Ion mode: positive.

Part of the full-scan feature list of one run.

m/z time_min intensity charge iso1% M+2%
223.988 11.60 9.1e0 - - -
283.858 11.60 7.6e0 - - -
100.299 11.60 6.1e0 - - -
110.974 11.61 1.1e1 - - -
273.896 11.61 5.1e0 - - -
112.961 11.63 1.7e1 - - -
103.962 11.63 1.3e1 - - -
258.888 11.63 1.1e1 - - -
204.136 11.63 8.5e0 - - -
140.953 11.65 3.3e1 - - -
100.957 11.65 3.0e1 - - -
119.959 11.65 1.7e1 - - -
108.905 11.65 1.4e1 - - -
128.948 11.67 2.0e1 - - -
153.125 11.67 1.2e1 - - -
183.965 11.67 9.1e0 - - -
106.910 11.67 8.1e0 - - -
102.506 11.68 1.9e1 - - -
108.961 11.68 1.0e1 - - -
267.892 11.70 1.4e1 - - -
102.127 11.70 8.4e0 - - -
154.969 11.72 3.4e1 - - -
142.993 11.72 2.4e1 - - -
111.972 11.72 1.4e1 - - -
108.515 11.73 1.6e1 - - -
116.969 11.73 1.0e1 - - -
128.029 11.73 1.0e1 - - -
272.879 11.75 1.3e1 - - -
109.967 11.75 1.3e1 - - -
100.961 11.77 2.8e1 - - -
293.877 11.77 1.2e1 - - -
165.986 11.77 4.1e0 - - -
250.862 11.78 2.1e1 - - -
178.994 11.78 1.5e1 - - -
112.957 11.78 1.5e1 - - -
389.815 11.78 1.1e1 - - -
155.973 11.78 9.1e0 - - -
241.881 11.80 3.0e1 - - -
185.920 11.80 2.0e1 - - -
118.960 11.80 1.5e1 - - -
181.928 11.80 1.2e1 - - -
284.913 11.80 1.1e1 - - -
111.520 11.82 3.3e1 - - -
112.515 11.82 2.4e1 - - -
113.012 11.82 1.7e1 - - -
189.922 11.82 1.0e1 - - -
223.981 11.82 9.1e0 - - -
135.972 11.84 1.9e1 - - -
295.879 11.84 1.0e1 - - -
182.962 11.85 3.3e1 - - -
142.956 11.85 9.1e0 - - -
161.964 11.85 8.1e0 - - -
100.573 11.85 6.1e0 - - -
284.909 11.87 1.4e1 - - -
179.070 11.87 1.0e1 - - -
281.240 11.87 7.1e0 - - -
252.856 11.89 1.4e1 - - -
267.898 11.89 1.3e1 - - -
298.087 11.89 7.1e0 - - -
112.519 11.90 1.4e1 - - -
116.970 11.90 1.3e1 - - -
124.955 11.90 9.0e0 - - -
101.069 11.94 3.5e1 - - -
140.950 11.94 3.3e1 - - -
149.930 11.94 1.7e1 - - -
109.971 11.94 1.1e1 - - -
282.219 11.94 7.1e0 - - -
616.458 11.95 2.5e1 - - -
660.493 11.95 1.5e1 - - -
142.989 11.97 3.1e1 - - -
187.921 11.97 2.4e1 - - -
125.964 11.97 1.3e1 - - -
455.367 11.97 6.1e0 - - -
114.072 11.97 4.1e0 - - -
171.146 11.99 1.0e1 - - -
153.126 11.99 9.1e0 - - -
128.956 11.99 9.1e0 - - -
572.431 12.01 3.5e1 - - -
184.924 12.01 1.8e1 - - -
573.446 12.01 1.0e1 - - -
103.963 12.01 8.1e0 - - -
281.249 12.01 7.0e0 - - -
182.960 12.02 3.4e1 - - -
108.513 12.02 1.8e1 - - -
161.972 12.02 6.1e0 - - -
241.881 12.04 2.9e1 - - -
454.367 12.04 1.7e1 - - -
297.085 12.04 1.5e1 - - -
380.328 12.06 1.0e1 - - -
241.885 12.07 3.7e1 - - -
335.278 12.07 2.9e1 - - -
410.344 12.09 1.8e1 - - -
153.958 12.09 1.5e1 - - -
393.803 12.09 7.1e0 - - -
125.967 12.11 2.0e1 - - -
185.988 12.11 1.0e1 - - -
178.993 12.11 1.0e1 - - -
124.963 12.11 1.0e1 - - -
295.885 12.11 9.1e0 - - -
389.807 12.11 7.1e0 - - -
100.441 12.11 7.1e0 - - -
128.027 12.11 5.9e0 - - -
172.983 12.12 8.1e0 - - -
146.954 12.12 8.1e0 - - -
396.324 12.14 2.6e1 - - -
156.987 12.14 1.4e1 - - -
106.909 12.14 8.1e0 - - -
147.934 12.16 3.9e1 - - -
111.519 12.16 3.2e1 - - -
149.934 12.16 3.2e1 - - -
142.992 12.16 2.5e1 - - -
113.015 12.16 1.5e1 - - -
616.458 12.16 5.1e0 - - -
185.923 12.18 1.6e1 - - -
284.915 12.18 1.2e1 - - -
102.007 12.18 1.0e1 - - -
128.952 12.18 9.1e0 - - -
109.971 12.19 1.1e1 - - -
201.977 12.21 5.1e0 - - -
100.958 12.23 2.9e1 - - -
187.925 12.23 2.2e1 - - -
484.384 12.23 1.7e1 - - -
281.048 12.23 1.3e1 - - -
100.097 12.23 1.0e1 - - -
101.320 12.23 6.1e0 - - -
142.987 12.24 2.5e1 - - -
187.922 12.24 2.3e1 - - -
313.906 12.24 1.5e1 - - -
153.125 12.24 9.1e0 - - -
106.905 12.24 8.1e0 - - -
250.859 12.26 2.4e1 - - -
116.970 12.26 1.6e1 - - -
153.956 12.26 1.1e1 - - -
391.806 12.26 8.1e0 - - -
154.968 12.28 1.9e1 - - -
108.516 12.28 1.4e1 - - -
185.982 12.28 1.2e1 - - -
125.965 12.28 1.1e1 - - -
135.970 12.29 2.3e1 - - -
244.886 12.29 1.5e1 - - -
147.941 12.33 2.8e1 - - -
396.336 12.33 1.1e1 - - -
410.332 12.33 8.1e0 - - -
298.077 12.33 6.1e0 - - -
108.018 12.33 4.1e0 - - -
241.884 12.35 3.3e1 - - -
100.475 12.35 1.1e1 - - -
257.858 12.35 7.1e0 - - -
380.315 12.35 6.1e0 - - -
181.928 12.36 1.4e1 - - -
174.957 12.36 1.2e1 - - -
498.391 12.36 1.1e1 - - -
108.910 12.36 9.1e0 - - -
108.957 12.36 8.1e0 - - -
114.963 12.38 2.5e1 - - -
250.864 12.40 2.5e1 - - -
181.924 12.40 1.4e1 - - -
284.907 12.40 1.2e1 - - -
335.276 12.40 9.1e0 - - -
103.961 12.41 1.3e1 - - -
124.958 12.41 1.1e1 - - -
186.980 12.43 4.2e1 - - -
291.890 12.45 1.8e1 - - -
102.505 12.45 1.8e1 - - -
109.965 12.45 1.1e1 - - -
103.964 12.46 1.2e1 - - -
133.933 12.46 9.1e0 - - -
528.405 12.48 9.1e0 - - -
183.924 12.50 9.1e0 - - -
142.991 12.52 2.7e1 - - -
185.928 12.52 1.3e1 - - -
281.050 12.52 1.3e1 - - -
245.875 12.53 2.5e1 - - -
396.327 12.53 9.1e0 - - -
389.113 12.55 2.1e1 - - -
112.961 12.55 1.0e1 - - -
128.032 12.55 9.1e0 - - -
155.002 12.55 8.9e0 - - -
187.990 12.55 5.6e0 - - -
187.926 12.57 2.3e1 - - -
140.951 12.57 2.2e1 - - -
113.015 12.57 1.4e1 - - -
298.086 12.58 1.3e1 - - -
119.960 12.58 1.3e1 - - -
108.960 12.58 7.1e0 - - -
279.158 12.60 3.6e1 - - -
293.880 12.60 1.7e1 - - -
155.965 12.60 7.9e0 - - -
276.052 12.62 3.8e1 - - -
205.084 12.62 3.7e1 - - -
381.078 12.62 2.8e1 - - -
252.862 12.62 1.6e1 - - -
102.092 12.62 1.2e1 - - -
124.964 12.62 1.0e1 - - -
171.147 12.62 9.1e0 - - -
111.968 12.62 8.1e0 - - -
101.070 12.63 3.1e1 - - -
116.970 12.63 1.6e1 - - -
278.045 12.63 1.4e1 - - -
219.988 12.63 1.4e1 - - -
